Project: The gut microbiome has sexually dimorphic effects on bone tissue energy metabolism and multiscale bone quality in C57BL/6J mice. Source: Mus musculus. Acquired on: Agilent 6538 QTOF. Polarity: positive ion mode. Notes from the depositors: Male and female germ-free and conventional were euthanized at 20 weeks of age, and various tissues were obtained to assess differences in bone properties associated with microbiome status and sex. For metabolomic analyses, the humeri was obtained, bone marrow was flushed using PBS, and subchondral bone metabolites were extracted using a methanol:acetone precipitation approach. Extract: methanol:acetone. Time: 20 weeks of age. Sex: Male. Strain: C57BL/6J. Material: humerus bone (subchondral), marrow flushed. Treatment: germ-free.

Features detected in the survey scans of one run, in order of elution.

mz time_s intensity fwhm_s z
267.113 707 1.1e3 11 -
102.123 708 2.7e3 23 -
148.110 710 2.1e3 57 -
178.884 710 1.1e3 8 -
128.960 711 1.1e3 8 -
102.940 713 1.6e3 8 -
528.486 713 1.2e3 5 -
121.086 714 1.5e3 14 -
113.935 714 1.4e3 10 -
200.852 714 1.1e3 26 -
138.101 717 1.1e4 18 -
175.118 717 1.0e3 14 -
217.103 718 4.2e3 23 -
143.995 718 2.9e3 67 -
113.006 719 1.4e3 12 -
1521.945 719 8.2e2 23 -
537.293 721 2.0e3 8 -
130.998 721 1.9e3 84 -
537.688 721 1.6e3 10 -
128.948 721 9.7e2 11 -
124.163 721 9.2e2 10 -
161.977 722 1.9e3 48 -
665.861 722 1.7e3 11 -
198.125 723 9.2e2 8 -
110.056 723 9.1e2 15 -
231.905 725 2.6e3 90 -
114.955 725 2.4e3 80 -
124.148 725 2.3e3 29 -
241.877 725 1.6e3 23 -
174.874 725 1.0e3 14 -
116.928 728 1.6e3 19 -
546.295 729 3.8e3 7 -
546.100 729 2.1e3 10 -
675.887 729 2.0e3 8 -
132.099 729 1.2e3 45 -
137.102 730 2.7e3 18 -
677.379 730 1.7e3 10 -
128.948 730 1.7e3 18 -
157.886 730 1.2e3 11 -
175.118 732 1.4e3 15 -
139.104 733 1.6e3 19 -
110.970 733 1.1e3 15 -
179.904 733 1.1e3 25 -
246.857 733 9.1e2 12 -
554.904 736 2.5e3 10 -
197.910 736 1.6e3 37 -
214.838 736 1.1e3 61 -
295.188 736 1.1e3 33 -
124.959 737 4.3e3 14 -
555.101 737 2.5e3 7 -
688.376 737 1.9e3 7 -
555.503 737 1.5e3 10 -
243.936 738 1.8e3 108 -
140.956 738 1.2e3 11 -
215.083 738 1.1e3 10 -
132.899 738 8.7e2 10 -
688.130 740 1.6e3 7 -
124.160 740 8.7e2 18 -
564.109 743 2.3e3 7 -
220.875 743 1.2e3 7 -
324.886 744 1.2e3 20 -
102.053 744 9.1e2 7 -
563.903 745 4.1e3 7 -
563.705 745 2.8e3 8 -
126.961 745 2.5e3 29 -
288.918 745 1.8e3 114 -
204.889 747 1.5e3 20 -
245.095 747 1.5e3 29 -
132.099 747 1.0e3 5 -
104.104 748 1.6e3 20 -
178.884 748 1.0e3 16 -
121.086 751 1.7e3 12 -
301.134 751 1.5e3 99 -
305.148 751 1.4e3 10 -
246.857 751 8.5e2 22 -
217.097 752 3.4e3 12 -
126.997 752 1.5e3 34 -
297.164 753 1.4e3 26 -
116.928 753 1.4e3 18 -
139.100 753 1.2e3 35 -
240.839 753 9.5e2 14 -
173.076 753 9.2e2 8 -
124.152 755 2.1e3 25 -
158.959 755 1.6e3 154 -
160.176 755 1.2e3 10 -
572.916 756 1.8e3 10 -
158.946 756 1.2e3 14 -
124.160 756 8.6e2 25 -
138.101 758 1.0e4 15 -
114.951 758 1.6e3 16 -
157.891 758 1.1e3 12 -
285.271 759 1.8e3 23 -
581.514 760 3.0e3 10 -
239.234 760 1.3e3 14 -
265.881 763 1.0e3 19 -
132.063 764 1.1e3 11 -
158.972 766 1.5e3 35 -
231.900 767 2.4e3 15 -
590.725 767 2.2e3 10 -
114.914 767 1.9e3 46 -
220.932 767 1.4e3 15 -
139.104 767 1.4e3 34 -
126.089 767 1.1e3 18 -
215.119 767 9.9e2 25 -
99.998 767 8.8e2 11 -
590.319 768 3.6e3 10 -
590.522 768 3.2e3 8 -
590.125 770 2.9e3 10 -
245.106 770 1.0e3 8 -
221.874 770 9.3e2 29 -
285.276 771 2.2e3 11 -
175.118 771 1.1e3 12 -
164.925 773 1.8e3 112 -
105.940 773 1.1e3 18 -
138.097 774 9.9e3 101 -
102.123 774 1.5e3 19 -
102.053 774 1.0e3 8 -
116.928 775 1.2e3 19 -
162.123 777 1.6e3 68 -
213.881 777 1.1e3 7 -
599.131 778 3.7e3 10 -
353.263 778 1.8e3 59 -
140.915 778 1.3e3 20 -
217.097 779 3.7e3 12 -
599.327 779 2.7e3 10 -
598.135 779 2.5e3 8 -
124.152 779 1.8e3 54 -
121.086 779 1.5e3 11 -
113.935 779 1.3e3 22 -
128.948 781 1.4e3 15 -
608.334 783 1.9e3 8 -
606.740 783 1.6e3 10 -
510.446 783 1.5e3 8 -
256.902 783 1.5e3 31 -
608.137 785 2.7e3 11 -
606.945 785 2.6e3 12 -
241.877 785 1.2e3 16 -
607.931 786 3.5e3 8 -
143.991 786 1.9e3 14 -
160.176 786 1.3e3 20 -
133.072 787 7.9e2 10 -
353.256 789 1.5e3 11 -
102.123 789 1.3e3 8 -
138.101 790 9.4e3 14 -
115.975 790 2.5e3 33 -
245.095 790 1.2e3 46 -
616.735 792 4.3e3 7 -
217.103 793 3.8e3 69 -
615.742 793 3.0e3 11 -
617.141 793 1.8e3 10 -
1243.954 793 1.4e3 86 -
198.909 793 1.0e3 18 -
215.083 794 9.3e2 16 -
162.916 796 1.8e3 67 -
105.940 796 1.8e3 15 -
137.958 796 1.5e3 7 -
109.987 796 1.0e3 52 -
111.940 797 2.0e3 53 -
525.110 797 1.7e3 10 -
102.127 797 1.6e3 68 -
120.078 797 1.6e3 99 -
113.939 798 1.6e3 12 -
114.088 798 1.4e3 12 -
625.341 800 2.1e3 8 -
126.997 800 1.7e3 23 -
524.950 800 1.7e3 8 -
166.128 800 1.4e3 16 -
625.541 801 2.8e3 11 -
625.941 801 1.4e3 5 -
625.741 802 2.9e3 11 -
120.964 802 2.8e3 37 -
122.946 802 1.4e3 12 -
114.951 804 1.8e3 14 -
150.123 805 3.2e3 53 -
214.136 805 1.7e3 113 -
239.234 805 1.2e3 11 -
634.349 807 2.8e3 8 -
244.915 807 1.9e3 26 -
634.541 808 2.8e3 11 -
532.788 808 1.5e3 5 -
116.973 808 1.1e3 15 -
634.147 809 2.7e3 11 -
634.550 809 2.4e3 14 -
633.560 809 1.7e3 10 -
104.104 811 1.3e3 16 -
305.154 812 1.5e3 8 -
643.350 815 2.2e3 10 -
114.955 815 1.6e3 41 -
113.935 815 1.5e3 7 -
126.089 816 1.2e3 8 -
99.998 816 1.0e3 11 -
643.156 817 3.7e3 8 -
539.787 817 2.3e3 5 -
539.957 817 2.3e3 8 -
642.159 817 2.0e3 8 -
285.271 819 2.3e3 84 -
141.953 819 2.2e3 34 -
142.945 819 1.3e3 11 -
113.939 820 1.6e3 23 -
147.028 820 1.4e3 25 -
